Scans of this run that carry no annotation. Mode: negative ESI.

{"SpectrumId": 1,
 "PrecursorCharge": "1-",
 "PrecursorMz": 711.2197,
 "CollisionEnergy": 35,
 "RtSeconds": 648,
 "data": [[232.913,2],[308.665,8],[406.959,16],[408.822,21],[421.963,3],[440.371,2],[464.125,3],[465.122,2],[466.860,3],[484.775,30],[536.112,8],[537.286,8],[538.090,11],[539.697,3],[557.196,8],[573.232,4],[574.352,17],[575.008,84],[575.717,9],[578.422,4],[596.473,8],[612.446,7],[613.281,2],[623.380,3],[626.503,5],[629.449,3],[632.438,10],[649.494,2],[655.018,3],[665.086,2],[676.365,30],[691.254,4],[693.227,100],[694.129,4],[694.766,2]]}

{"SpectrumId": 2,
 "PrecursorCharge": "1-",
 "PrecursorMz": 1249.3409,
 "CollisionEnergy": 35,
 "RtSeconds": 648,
 "data": [[442.785,7],[444.990,34],[582.953,44],[586.863,100],[812.877,39],[823.806,15],[830.615,30],[832.745,12],[860.264,32],[869.368,95],[941.685,44],[945.760,41],[948.365,9],[953.039,29],[966.546,12],[977.094,8],[996.767,15],[1017.825,17],[1031.600,37],[1050.972,8],[1052.926,19],[1063.901,40],[1069.265,15],[1073.559,52],[1075.615,19],[1086.606,42],[1111.343,11],[1113.072,58],[1128.970,50],[1139.426,34],[1175.293,12],[1188.884,65],[1189.654,9],[1198.797,37],[1221.619,89]]}

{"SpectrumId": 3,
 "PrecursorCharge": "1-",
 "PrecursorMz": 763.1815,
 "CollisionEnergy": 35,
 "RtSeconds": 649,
 "data": [[309.307,6],[356.302,11],[412.361,12],[424.452,8],[447.354,8],[450.684,13],[454.398,4],[476.079,17],[479.103,4],[489.154,11],[492.730,11],[519.206,13],[533.095,5],[545.514,6],[561.252,9],[571.157,15],[589.888,5],[609.076,66],[610.053,20],[619.947,8],[626.167,10],[627.260,18],[628.366,100],[629.000,11],[631.550,10],[665.392,8],[666.308,13],[679.857,28],[701.102,5],[703.200,21],[704.198,9],[717.764,88],[720.012,21],[720.851,13],[745.598,24],[746.966,28]]}

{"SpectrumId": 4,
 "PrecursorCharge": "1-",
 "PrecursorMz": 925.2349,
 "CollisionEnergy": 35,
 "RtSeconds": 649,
 "data": [[407.078,14],[476.268,28],[515.406,36],[570.338,12],[622.798,17],[649.862,7],[658.772,55],[659.614,35],[683.994,17],[713.782,11],[740.553,18],[748.700,10],[781.617,10],[785.001,13],[787.291,16],[788.922,100],[840.722,84],[859.434,38],[881.296,18],[882.379,25],[895.536,30],[907.046,42]]}

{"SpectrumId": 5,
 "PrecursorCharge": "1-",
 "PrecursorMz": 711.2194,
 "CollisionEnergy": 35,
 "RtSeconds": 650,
 "data": [[232.911,3],[268.243,3],[368.832,7],[406.822,5],[408.063,7],[408.884,30],[437.090,11],[465.298,6],[478.092,7],[480.527,9],[483.075,7],[535.873,10],[536.825,14],[538.084,13],[541.841,11],[548.120,3],[556.097,7],[574.925,91],[596.185,10],[601.141,10],[602.010,8],[603.429,4],[608.452,8],[612.445,21],[626.984,6],[627.882,9],[632.594,6],[649.356,4],[656.552,5],[663.459,3],[668.914,4],[675.424,10],[676.406,28],[692.300,5],[693.384,100],[694.137,3]]}

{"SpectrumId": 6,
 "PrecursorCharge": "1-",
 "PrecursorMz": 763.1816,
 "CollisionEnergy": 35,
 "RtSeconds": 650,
 "data": [[341.158,7],[370.229,11],[425.989,9],[427.334,10],[436.964,6],[448.095,21],[473.216,6],[476.102,31],[482.898,13],[489.011,18],[492.265,11],[501.133,11],[545.153,6],[552.148,12],[570.751,12],[577.694,6],[605.987,7],[608.296,9],[609.316,44],[617.282,12],[619.994,17],[627.370,100],[628.179,47],[634.048,18],[649.343,13],[666.049,17],[679.792,17],[688.596,6],[703.175,5],[715.994,9],[717.581,84],[718.257,24],[732.073,12],[734.886,11],[746.233,30],[747.135,18]]}

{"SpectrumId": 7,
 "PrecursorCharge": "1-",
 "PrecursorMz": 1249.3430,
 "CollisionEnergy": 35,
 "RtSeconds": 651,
 "data": [[757.621,16],[830.741,35],[832.416,100],[869.500,47],[897.933,42],[908.526,11],[1074.452,24],[1075.874,22],[1111.325,18],[1112.659,15],[1125.503,36],[1129.298,37],[1139.578,16],[1202.857,13]]}

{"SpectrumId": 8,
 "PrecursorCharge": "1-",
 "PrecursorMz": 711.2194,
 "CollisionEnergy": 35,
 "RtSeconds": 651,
 "data": [[297.356,5],[402.221,9],[409.020,13],[411.321,2],[453.543,2],[503.812,4],[528.272,3],[535.322,4],[536.124,3],[538.053,17],[556.594,3],[575.188,2],[576.291,34],[577.059,14],[591.699,2],[596.351,5],[597.442,3],[600.836,3],[614.594,2],[628.152,6],[628.834,4],[632.358,5],[649.354,12],[651.329,3],[652.230,3],[666.338,6],[668.008,10],[669.558,2],[675.679,7],[676.442,42],[677.218,4],[693.329,100],[694.334,43]]}

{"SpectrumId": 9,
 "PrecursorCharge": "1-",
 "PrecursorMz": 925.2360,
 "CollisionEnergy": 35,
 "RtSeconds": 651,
 "data": [[259.088,30],[410.285,13],[482.782,14],[495.273,20],[511.131,23],[514.132,23],[536.516,30],[545.445,14],[562.839,30],[574.872,13],[621.204,23],[621.854,14],[622.870,33],[641.046,36],[641.919,27],[649.899,53],[653.258,12],[656.985,23],[658.784,16],[694.822,37],[713.751,10],[750.627,28],[756.678,17],[768.808,22],[769.968,33],[771.175,11],[788.454,23],[789.361,100],[826.780,26],[838.712,13],[840.590,69],[878.441,16],[879.154,30],[880.995,44],[907.055,49],[907.707,15]]}

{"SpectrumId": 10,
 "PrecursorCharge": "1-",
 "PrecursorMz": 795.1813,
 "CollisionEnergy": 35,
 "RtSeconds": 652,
 "data": [[378.107,12],[483.191,22],[484.727,15],[505.414,7],[511.886,9],[514.319,7],[538.829,10],[539.599,11],[561.610,13],[563.406,11],[580.988,14],[587.195,34],[592.446,10],[596.886,9],[600.307,13],[602.304,16],[607.120,10],[620.911,22],[628.507,9],[629.143,14],[639.989,71],[641.054,10],[649.208,16],[658.634,47],[659.494,72],[665.237,14],[685.216,68],[686.294,8],[697.075,14],[708.289,8],[709.187,9],[710.810,22],[724.159,15],[748.945,100],[766.945,38],[777.374,31]]}

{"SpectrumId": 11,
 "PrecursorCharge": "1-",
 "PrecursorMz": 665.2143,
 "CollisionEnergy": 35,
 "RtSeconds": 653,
 "data": [[221.263,5],[252.985,3],[305.099,4],[323.208,20],[340.932,17],[366.036,9],[377.868,4],[383.297,100],[393.916,6],[437.248,18],[442.947,19],[471.994,11],[472.823,12],[485.307,59],[487.347,9],[488.938,9],[490.104,8],[491.586,4],[503.133,29],[506.407,5],[527.397,4],[529.138,17],[545.328,34],[555.142,3],[574.996,13],[580.648,16],[587.457,5],[605.366,11],[609.029,7],[617.392,4],[619.145,3],[620.936,6],[623.461,5],[635.127,16],[646.979,47],[647.616,9]]}

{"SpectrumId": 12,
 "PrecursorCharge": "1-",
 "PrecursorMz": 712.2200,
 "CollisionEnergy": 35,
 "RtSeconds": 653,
 "data": [[339.179,2],[362.350,3],[436.498,2],[440.399,5],[443.687,6],[466.944,7],[514.181,3],[518.411,2],[519.256,4],[536.022,6],[538.228,7],[550.549,5],[553.983,8],[576.242,3],[577.258,2],[578.330,4],[581.288,4],[582.258,4],[596.631,2],[599.924,5],[628.057,11],[633.522,3],[649.402,7],[653.019,2],[658.280,3],[667.541,5],[670.510,5],[676.202,48],[677.574,6],[681.630,3],[693.358,100],[694.333,22]]}

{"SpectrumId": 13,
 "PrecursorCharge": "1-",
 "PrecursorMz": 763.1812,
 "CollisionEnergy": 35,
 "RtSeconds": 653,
 "data": [[258.953,4],[350.108,9],[369.161,5],[384.254,4],[402.379,9],[426.293,4],[427.364,5],[429.243,6],[446.423,5],[448.036,4],[465.228,4],[504.251,4],[532.821,3],[570.410,13],[571.275,14],[572.466,5],[575.138,7],[579.012,4],[583.232,5],[608.620,9],[609.244,100],[615.200,6],[625.810,3],[627.276,21],[628.408,24],[679.426,8],[680.071,10],[691.941,5],[703.227,11],[716.141,4],[717.208,5],[717.954,20],[722.414,3],[733.497,5],[745.719,33],[748.315,3]]}

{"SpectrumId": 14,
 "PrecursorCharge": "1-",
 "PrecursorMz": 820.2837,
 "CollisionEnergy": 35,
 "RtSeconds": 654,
 "data": [[323.075,4],[341.143,3],[383.174,6],[412.764,3],[443.049,19],[485.202,5],[502.997,86],[545.297,100],[552.100,2],[574.929,15],[604.930,54],[628.841,3],[647.036,9],[664.406,8],[665.148,75],[683.440,4],[684.429,5],[735.904,11],[736.692,2],[773.756,9],[802.008,6]]}

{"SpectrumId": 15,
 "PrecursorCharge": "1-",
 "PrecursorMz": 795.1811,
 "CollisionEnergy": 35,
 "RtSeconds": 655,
 "data": [[309.064,9],[378.066,44],[379.078,10],[476.970,5],[523.598,5],[526.357,5],[538.423,4],[545.185,5],[547.991,5],[564.389,5],[600.170,7],[601.149,6],[602.266,6],[621.180,8],[639.588,6],[640.249,9],[647.423,4],[649.038,4],[658.157,8],[659.097,20],[665.472,13],[675.338,5],[685.184,30],[697.531,15],[705.331,9],[710.936,21],[713.171,4],[714.451,5],[718.845,5],[746.361,6],[748.948,100],[749.555,6],[751.229,10],[767.109,9],[776.409,14],[777.392,15]]}

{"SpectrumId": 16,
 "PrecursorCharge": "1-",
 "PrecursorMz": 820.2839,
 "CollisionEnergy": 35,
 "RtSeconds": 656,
 "data": [[323.044,4],[341.167,6],[383.207,10],[413.046,6],[441.504,4],[442.950,22],[485.227,3],[503.088,99],[545.271,69],[574.468,2],[575.070,17],[587.207,3],[605.047,64],[646.979,9],[664.482,9],[665.221,100],[735.820,9],[736.475,2],[773.885,6],[801.386,5],[802.401,4]]}

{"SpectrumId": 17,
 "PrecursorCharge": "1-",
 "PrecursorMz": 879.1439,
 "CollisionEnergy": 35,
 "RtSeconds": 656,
 "data": [[374.195,9],[435.057,6],[441.406,8],[500.379,10],[553.039,6],[567.010,6],[569.322,13],[576.325,10],[577.244,9],[608.503,8],[627.026,7],[660.772,8],[665.415,6],[666.521,6],[670.514,25],[671.264,12],[672.491,12],[692.152,6],[703.321,6],[708.713,5],[710.199,7],[716.825,20],[723.228,9],[724.114,7],[739.663,6],[742.524,9],[743.548,14],[748.913,7],[763.345,15],[794.380,6],[794.986,100],[795.727,6],[832.828,63],[834.154,16],[860.364,12],[861.183,14]]}

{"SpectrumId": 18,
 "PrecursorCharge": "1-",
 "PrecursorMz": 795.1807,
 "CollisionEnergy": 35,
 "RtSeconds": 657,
 "data": [[267.968,12],[276.170,6],[290.023,7],[378.098,46],[379.161,9],[430.527,8],[451.115,10],[466.924,9],[514.486,6],[525.850,5],[593.247,11],[602.053,18],[615.150,9],[619.428,6],[627.132,6],[629.220,13],[638.995,11],[640.231,9],[658.721,7],[665.130,31],[667.189,8],[678.232,7],[685.081,33],[686.325,7],[696.039,13],[710.228,9],[710.829,27],[730.633,7],[733.873,7],[735.285,13],[746.280,8],[748.898,100],[764.526,7],[767.228,6],[776.754,9],[777.749,6]]}

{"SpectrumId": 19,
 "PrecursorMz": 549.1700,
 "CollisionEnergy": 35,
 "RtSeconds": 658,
 "data": [[413.279,3],[434.333,3],[465.285,100],[503.176,91],[505.215,4],[518.913,2],[530.279,3],[531.281,4],[532.235,2]]}

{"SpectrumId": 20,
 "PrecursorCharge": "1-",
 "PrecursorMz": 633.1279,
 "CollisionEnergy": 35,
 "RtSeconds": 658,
 "data": [[308.813,4],[350.065,5],[354.753,8],[367.455,23],[380.053,11],[380.922,3],[402.222,32],[435.009,22],[448.091,15],[464.673,28],[470.740,28],[473.233,6],[496.304,8],[497.388,13],[503.439,13],[512.828,6],[548.816,100],[554.956,12],[575.259,6],[587.109,18],[588.592,5],[614.368,14],[615.195,7],[615.964,3]]}

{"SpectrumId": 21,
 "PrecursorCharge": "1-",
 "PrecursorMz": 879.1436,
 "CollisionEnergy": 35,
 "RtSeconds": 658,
 "data": [[288.224,9],[405.115,7],[410.294,10],[422.796,6],[427.134,6],[463.283,7],[480.112,7],[484.513,6],[500.355,16],[517.430,14],[546.391,15],[576.244,23],[577.084,11],[598.992,12],[603.099,10],[629.539,10],[657.195,9],[665.220,22],[670.360,11],[671.328,48],[672.558,18],[681.007,8],[687.380,12],[714.378,7],[716.993,10],[723.023,19],[724.256,9],[739.051,6],[740.099,6],[794.992,100],[813.126,11],[832.822,20],[837.261,10],[860.357,12],[861.518,24],[862.683,13]]}

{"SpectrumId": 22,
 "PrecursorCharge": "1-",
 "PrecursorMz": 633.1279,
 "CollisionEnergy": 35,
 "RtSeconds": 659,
 "data": [[308.915,3],[358.138,2],[424.769,10],[440.092,4],[465.297,2],[471.123,4],[503.175,24],[547.977,5],[548.923,91],[554.413,2],[587.032,100],[614.308,4],[615.254,10]]}

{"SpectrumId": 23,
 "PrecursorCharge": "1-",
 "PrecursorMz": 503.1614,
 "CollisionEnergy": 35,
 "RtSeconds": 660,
 "data": [[160.916,2],[178.983,20],[221.124,5],[250.862,2],[281.074,6],[323.162,80],[340.986,100],[383.208,81],[412.896,17],[441.351,3],[442.988,58],[455.193,3],[458.469,3],[459.180,5],[467.293,3],[473.112,10],[485.258,29]]}

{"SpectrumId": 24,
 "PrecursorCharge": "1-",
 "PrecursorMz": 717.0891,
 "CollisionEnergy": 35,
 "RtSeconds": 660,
 "data": [[211.114,12],[443.038,11],[447.276,9],[486.179,3],[508.688,15],[522.394,21],[548.811,13],[552.601,2],[553.204,10],[554.155,3],[554.979,5],[562.841,6],[613.498,7],[628.950,13],[632.945,100],[643.554,3],[644.812,17],[658.137,24],[672.588,13],[674.431,11],[687.098,6],[698.357,11],[699.315,11]]}

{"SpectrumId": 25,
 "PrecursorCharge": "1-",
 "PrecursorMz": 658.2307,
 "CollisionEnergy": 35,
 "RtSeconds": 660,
 "data": [[221.084,3],[323.261,3],[340.959,48],[383.161,56],[412.289,2],[412.924,17],[442.259,4],[442.923,46],[465.236,6],[473.014,2],[485.009,8],[503.044,100],[573.843,7],[611.751,13]]}

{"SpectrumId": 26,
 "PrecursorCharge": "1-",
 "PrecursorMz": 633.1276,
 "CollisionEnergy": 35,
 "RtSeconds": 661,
 "data": [[424.917,23],[464.828,6],[466.942,6],[496.509,2],[503.210,15],[548.499,4],[549.110,23],[586.959,100],[614.460,2]]}

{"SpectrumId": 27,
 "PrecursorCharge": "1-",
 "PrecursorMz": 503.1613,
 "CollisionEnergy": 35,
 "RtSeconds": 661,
 "data": [[161.086,4],[178.991,22],[221.094,4],[280.770,4],[323.076,34],[341.083,100],[383.237,90],[412.743,27],[442.935,68],[458.475,2],[467.278,3],[473.159,6],[485.000,34]]}

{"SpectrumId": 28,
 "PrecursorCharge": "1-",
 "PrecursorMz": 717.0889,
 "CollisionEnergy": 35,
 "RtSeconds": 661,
 "data": [[297.070,4],[396.310,2],[415.212,3],[418.755,3],[424.994,4],[438.693,3],[475.310,5],[485.372,2],[496.978,8],[503.169,11],[508.910,36],[518.665,5],[521.983,5],[524.298,5],[531.897,3],[543.063,2],[549.170,26],[550.975,28],[581.700,4],[587.042,27],[610.986,9],[617.503,5],[622.323,3],[624.757,11],[632.763,100],[633.453,6],[670.245,27],[670.906,80],[672.468,4],[673.729,3],[674.388,6],[675.138,6],[699.265,19],[700.683,6]]}

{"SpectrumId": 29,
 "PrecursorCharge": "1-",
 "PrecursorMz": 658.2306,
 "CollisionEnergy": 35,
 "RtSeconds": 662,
 "data": [[221.081,4],[323.137,3],[341.071,53],[383.270,58],[412.900,16],[443.026,48],[473.018,3],[485.045,11],[503.075,100],[611.609,3]]}

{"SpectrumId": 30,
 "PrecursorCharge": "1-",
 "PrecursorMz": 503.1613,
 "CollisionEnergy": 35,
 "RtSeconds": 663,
 "data": [[161.059,3],[178.997,18],[221.068,4],[281.019,2],[323.190,23],[341.128,100],[383.242,84],[412.909,24],[442.947,67],[467.070,6],[473.084,11],[485.080,31]]}

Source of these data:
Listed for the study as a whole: food metagenome, blank sample
Mass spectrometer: LTQ-FT (Thermo Fisher Scientific)
This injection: organism: food metagenome; food: Natto
Study: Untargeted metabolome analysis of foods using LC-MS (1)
